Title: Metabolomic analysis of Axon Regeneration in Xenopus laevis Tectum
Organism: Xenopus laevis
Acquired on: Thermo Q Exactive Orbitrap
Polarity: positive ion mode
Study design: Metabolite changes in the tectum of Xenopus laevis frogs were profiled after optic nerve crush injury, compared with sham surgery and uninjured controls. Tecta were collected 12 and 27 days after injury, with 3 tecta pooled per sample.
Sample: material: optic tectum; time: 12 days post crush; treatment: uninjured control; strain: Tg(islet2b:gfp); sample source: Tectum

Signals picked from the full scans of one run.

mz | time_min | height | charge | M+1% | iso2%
81.0450 | 2.94 | 1.6e7 | 1 | 4 | 1
95.0605 | 2.94 | 1.4e7 | - | - | -
123.0788 | 2.94 | 6.3e6 | 1 | 7 | -
87.0919 | 2.94 | 2.5e6 | - | - | -
138.0657 | 2.94 | 1.6e6 | - | - | -
205.0786 | 2.94 | 1.3e6 | - | - | -
83.0606 | 2.98 | 1.1e8 | 1 | 4 | -
81.0451 | 3.03 | 1.4e7 | - | - | -
808.5793 | 3.08 | 1.5e6 | - | - | -
114.0661 | 3.10 | 2.9e6 | 1 | 4 | -
86.0967 | 3.10 | 2.3e6 | - | - | -
284.3299 | 3.12 | 4.8e7 | - | - | -
95.0605 | 3.12 | 1.3e7 | - | - | -
74.0969 | 3.12 | 9.8e6 | - | - | -
279.0921 | 3.12 | 3.8e6 | - | - | -
298.3092 | 3.12 | 2.9e6 | 1 | 18 | 5
300.3248 | 3.12 | 2.1e6 | 1 | 21 | -
230.2469 | 3.12 | 2.0e6 | 1 | 14 | -
130.1587 | 3.12 | 2.0e6 | 1 | 11 | -
272.1844 | 3.12 | 1.3e6 | 1 | 16 | -
243.1482 | 3.12 | 1.2e6 | - | - | -
878.5657 | 3.20 | 1.3e6 | 1 | 59 | 18
81.0450 | 3.22 | 1.6e7 | - | - | -
95.0605 | 3.22 | 1.1e7 | - | - | -
83.0606 | 3.24 | 1.1e8 | - | - | -
82.0529 | 3.24 | 7.0e6 | 1 | 5 | -
100.1122 | 3.26 | 7.5e6 | - | - | -
97.0398 | 3.26 | 3.2e6 | 1 | 5 | -
154.0718 | 3.27 | 2.7e6 | - | - | -
732.5508 | 3.33 | 1.9e7 | 1 | 43 | 9
806.5663 | 3.33 | 1.4e7 | 1 | 51 | 17
760.5823 | 3.33 | 1.1e7 | - | - | -
780.5508 | 3.33 | 5.9e6 | 1 | 47 | -
782.5670 | 3.33 | 4.7e6 | 1 | 50 | 9
758.5665 | 3.33 | 4.7e6 | 1 | 46 | -
832.5817 | 3.33 | 3.0e6 | 1 | 50 | -
730.5352 | 3.33 | 2.9e6 | 1 | 43 | -
804.5505 | 3.33 | 2.8e6 | 1 | 48 | -
762.5884 | 3.33 | 1.4e6 | - | - | -
778.5350 | 3.33 | 1.3e6 | 1 | 46 | -
834.5987 | 3.33 | 1.3e6 | 1 | 57 | 15
786.5978 | 3.33 | 1.1e6 | 1 | 48 | -
83.0606 | 3.36 | 1.0e8 | 1 | 0 | -
83.0607 | 3.41 | 9.0e7 | - | - | -
83.0607 | 3.43 | 1.1e8 | - | - | -
137.0453 | 3.43 | 6.7e6 | - | - | -
123.0789 | 3.43 | 5.7e6 | - | - | -
761.5855 | 3.43 | 5.4e6 | - | - | -
200.1652 | 3.45 | 1.7e6 | 1 | 7 | -
83.0607 | 3.48 | 1.0e8 | - | - | -
746.6030 | 3.48 | 1.3e6 | - | - | -
83.0606 | 3.50 | 9.3e7 | - | - | -
301.2837 | 3.52 | 7.6e6 | - | - | -
95.0605 | 3.54 | 1.2e7 | - | - | -
83.0607 | 3.55 | 1.0e8 | - | - | -
100.1122 | 3.57 | 1.4e7 | - | - | -
102.1278 | 3.59 | 8.7e6 | - | - | -
284.3299 | 3.62 | 1.1e7 | - | - | -
141.1381 | 3.62 | 2.4e6 | 1 | 10 | -
248.2210 | 3.62 | 1.4e6 | - | - | -
526.2907 | 3.64 | 1.9e7 | 1 | 30 | 5
137.0453 | 3.64 | 7.5e6 | - | - | -
502.2907 | 3.64 | 5.8e6 | 1 | 27 | 5
329.3148 | 3.64 | 3.5e6 | 1 | 21 | -
500.2751 | 3.64 | 2.8e6 | 1 | 30 | 5
219.1484 | 3.64 | 1.9e6 | 1 | 16 | -
100.1121 | 3.66 | 1.6e7 | - | - | -
102.1278 | 3.69 | 1.3e7 | - | - | -
123.0788 | 3.69 | 5.2e6 | - | - | -
102.1278 | 3.73 | 1.5e7 | - | - | -
83.0607 | 3.75 | 1.1e8 | - | - | -
81.0451 | 3.76 | 1.5e7 | - | - | -
100.1121 | 3.78 | 1.6e7 | 1 | 6 | -
284.3300 | 3.78 | 7.8e6 | - | - | -
301.2836 | 3.78 | 7.1e6 | 1 | 18 | 2
102.1277 | 3.80 | 3.2e7 | - | - | -
568.3375 | 3.80 | 1.2e7 | 1 | 33 | -
544.3375 | 3.80 | 5.7e6 | - | - | -
83.0607 | 3.82 | 9.7e7 | - | - | -
102.1278 | 3.83 | 2.8e7 | 1 | 0 | -
118.1225 | 3.83 | 2.5e6 | - | - | -
545.3409 | 3.85 | 1.8e6 | 1 | 17 | -
83.0607 | 3.87 | 1.0e8 | - | - | -
522.3534 | 3.87 | 2.7e7 | 1 | 29 | 4
542.3219 | 3.87 | 3.4e6 | 1 | 30 | -
113.1072 | 3.87 | 2.4e6 | - | - | -
102.1278 | 3.89 | 3.7e7 | 1 | 0 | -
103.1311 | 3.89 | 2.4e6 | - | - | -
520.3378 | 3.89 | 1.6e6 | 1 | 32 | 12
83.0607 | 3.90 | 9.6e7 | - | - | -
496.3377 | 3.90 | 2.2e7 | 1 | 26 | 4
494.3221 | 3.90 | 2.0e7 | 1 | 27 | 4
146.1170 | 3.90 | 1.9e6 | 1 | 8 | -
83.0607 | 3.92 | 9.4e7 | - | - | -
524.3692 | 3.92 | 1.1e6 | 1 | 29 | -
158.1534 | 3.94 | 1.6e6 | 1 | 11 | -
202.1794 | 3.96 | 3.8e6 | - | - | -
83.0607 | 3.97 | 1.0e8 | - | - | -
102.1278 | 3.97 | 3.6e7 | - | - | -
74.0969 | 3.97 | 8.9e6 | - | - | -
118.1225 | 3.97 | 5.8e6 | - | - | -
113.1072 | 3.99 | 3.7e6 | - | - | -
81.0451 | 4.01 | 1.4e7 | 1 | 5 | 1
83.0607 | 4.02 | 9.5e7 | - | - | -
102.0914 | 4.02 | 2.9e6 | 1 | 6 | -
83.0607 | 4.04 | 9.7e7 | - | - | -
202.1794 | 4.04 | 8.4e6 | - | - | -
118.1225 | 4.06 | 8.8e6 | - | - | -
210.1328 | 4.06 | 3.6e6 | - | - | -
83.0607 | 4.09 | 9.4e7 | - | - | -
113.1072 | 4.11 | 5.4e6 | - | - | -
202.1794 | 4.13 | 8.8e6 | 1 | 11 | -
102.1278 | 4.15 | 2.5e7 | - | - | -
74.0969 | 4.15 | 8.9e6 | - | - | -
83.0607 | 4.16 | 9.3e7 | - | - | -
210.1328 | 4.16 | 1.5e7 | - | - | -
95.0605 | 4.16 | 1.1e7 | - | - | -
118.1225 | 4.16 | 9.8e6 | - | - | -
102.1278 | 4.20 | 1.8e7 | - | - | -
118.1225 | 4.22 | 1.0e7 | - | - | -
570.2804 | 4.22 | 5.3e6 | 1 | 34 | 5
113.1072 | 4.23 | 5.9e6 | - | - | -
153.0896 | 4.23 | 1.9e6 | - | - | -
83.0607 | 4.27 | 9.0e7 | - | - | -
81.0451 | 4.27 | 1.3e7 | - | - | -
123.0789 | 4.27 | 4.7e6 | - | - | -
210.1328 | 4.29 | 1.6e7 | - | - | -
74.0969 | 4.29 | 9.8e6 | - | - | -
81.0451 | 4.30 | 1.3e7 | - | - | -
81.0451 | 4.36 | 1.4e7 | - | - | -
123.0789 | 4.36 | 4.4e6 | - | - | -
97.0398 | 4.36 | 3.0e6 | - | - | -
83.0607 | 4.37 | 9.0e7 | - | - | -
74.0969 | 4.37 | 1.2e7 | - | - | -
211.1362 | 4.39 | 1.9e6 | 1 | 4 | -
74.0969 | 4.41 | 1.2e7 | - | - | -
113.1072 | 4.41 | 5.7e6 | 1 | 9 | -
95.0605 | 4.43 | 1.1e7 | 1 | 6 | -
104.1070 | 4.43 | 8.3e6 | - | - | -
210.1328 | 4.44 | 2.2e7 | - | - | -
202.1794 | 4.44 | 6.3e6 | - | - | -
88.0760 | 4.44 | 3.2e6 | 1 | 4 | -
139.0861 | 4.44 | 1.5e6 | - | - | -
205.0964 | 4.44 | 1.3e6 | - | - | -
111.0916 | 4.44 | 1.2e6 | - | - | -
104.1070 | 4.46 | 4.2e7 | - | - | -
74.0969 | 4.46 | 1.4e7 | 1 | 5 | -
166.0857 | 4.46 | 2.0e6 | - | - | -
83.0607 | 4.48 | 7.5e7 | - | - | -
104.1070 | 4.50 | 1.8e8 | 1 | 6 | -
118.1225 | 4.50 | 7.0e6 | - | - | -
83.0607 | 4.51 | 8.9e7 | - | - | -
74.0969 | 4.51 | 1.2e7 | - | - | -
104.1070 | 4.53 | 1.9e8 | 1 | 5 | -
83.0607 | 4.55 | 8.3e7 | - | - | -
104.1070 | 4.57 | 3.0e8 | 1 | 0 | -
102.0550 | 4.57 | 3.5e6 | - | - | -
102.0915 | 4.58 | 1.7e6 | - | - | -
104.1070 | 4.62 | 4.8e8 | 1 | 0 | -
95.0606 | 4.62 | 1.0e7 | - | - | -
166.0857 | 4.62 | 4.5e6 | 1 | 9 | -
83.0607 | 4.64 | 8.2e7 | - | - | -
105.1103 | 4.65 | 2.1e7 | - | - | -
105.1103 | 4.69 | 5.0e7 | - | - | -
104.1053 | 4.69 | 7.9e6 | - | - | -
116.1069 | 4.69 | 2.8e6 | - | - | -
104.1070 | 4.74 | 8.2e8 | 1 | 5 | -
105.1040 | 4.74 | 2.8e6 | - | - | -
243.1825 | 4.74 | 2.5e6 | 1 | 10 | -
207.2060 | 4.74 | 2.2e6 | 1 | 10 | -
104.1070 | 4.78 | 6.1e8 | 1 | 7 | -
105.1103 | 4.78 | 4.1e7 | 1 | 3 | -
83.0607 | 4.79 | 8.2e7 | - | - | -
97.0398 | 4.81 | 2.4e6 | - | - | -
104.1070 | 4.83 | 7.0e8 | - | - | -
81.0451 | 4.83 | 9.1e6 | - | - | -
132.1016 | 4.83 | 6.2e6 | 1 | 7 | -
210.1329 | 4.83 | 3.8e6 | - | - | -
83.0607 | 4.84 | 7.5e7 | 1 | 3 | -
83.0607 | 4.88 | 6.2e7 | 1 | 4 | -
138.1216 | 4.90 | 8.2e6 | - | - | -
102.1279 | 4.90 | 4.8e6 | - | - | -
104.1070 | 4.91 | 8.9e8 | 1 | 0 | -
105.1104 | 4.91 | 4.9e7 | 1 | 4 | -
74.0969 | 4.91 | 1.1e7 | - | - | -
106.0863 | 4.91 | 1.4e6 | - | - | -
285.3334 | 4.91 | 1.2e6 | - | - | -
83.0607 | 4.93 | 6.0e7 | - | - | -
82.0529 | 4.93 | 2.5e6 | - | - | -
105.1107 | 4.95 | 1.9e7 | 1 | 11 | 1
138.1217 | 4.95 | 7.7e6 | - | - | -
74.0970 | 4.97 | 9.1e6 | - | - | -
105.0424 | 4.97 | 5.4e6 | 1 | 6 | -
81.0451 | 4.98 | 4.6e6 | - | - | -
104.1071 | 5.00 | 2.6e8 | 1 | 0 | -
83.0607 | 5.00 | 3.2e7 | - | - | -
74.0969 | 5.00 | 9.3e6 | - | - | -
116.1069 | 5.00 | 1.5e6 | - | - | -
104.1071 | 5.02 | 4.1e8 | 1 | 0 | -
79.9901 | 5.02 | 5.3e6 | 1 | 2 | 6
